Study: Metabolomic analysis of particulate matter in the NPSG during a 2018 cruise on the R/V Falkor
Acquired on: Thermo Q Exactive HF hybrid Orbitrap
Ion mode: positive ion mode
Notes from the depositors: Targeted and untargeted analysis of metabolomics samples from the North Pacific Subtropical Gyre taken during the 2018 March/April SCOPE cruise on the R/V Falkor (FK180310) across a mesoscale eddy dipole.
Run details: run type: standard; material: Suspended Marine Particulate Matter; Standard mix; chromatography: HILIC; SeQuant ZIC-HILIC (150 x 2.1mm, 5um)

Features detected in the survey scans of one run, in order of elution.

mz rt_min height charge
152.082 8.94 5.3e4 -
177.091 8.94 4.3e4 -
93.055 8.97 1.7e5 -
294.885 8.97 1.1e5 -
261.984 8.97 5.5e4 -
100.981 8.97 4.3e4 -
255.107 8.98 3.6e5 -
313.053 8.98 2.0e5 -
277.089 8.98 1.3e5 -
144.066 8.98 1.1e5 -
100.040 8.98 7.6e4 -
161.136 8.98 7.0e4 -
315.050 8.98 6.5e4 -
166.136 9.00 5.4e4 -
145.049 9.00 5.1e4 -
161.092 9.01 2.1e5 -
161.033 9.01 5.9e4 -
85.077 9.01 4.8e4 -
97.029 9.06 5.8e4 -
259.129 9.10 3.0e5 -
202.180 9.10 5.3e4 -
95.049 9.12 6.1e4 -
139.988 9.12 4.7e4 -
150.027 9.12 4.1e4 -
385.849 9.13 7.7e4 -
122.071 9.16 4.4e4 -
217.008 9.18 5.9e4 -
223.133 9.18 4.6e4 -
336.326 9.18 3.8e4 -
165.058 9.19 1.7e5 -
306.118 9.19 8.1e4 -
238.923 9.19 5.1e4 -
189.076 9.21 3.1e5 -
151.042 9.21 1.8e5 -
269.138 9.21 5.9e4 -
283.154 9.22 4.6e4 -
122.547 9.24 7.2e4 -
279.950 9.25 5.4e4 -
234.929 9.27 8.4e4 -
151.123 9.29 4.8e4 -
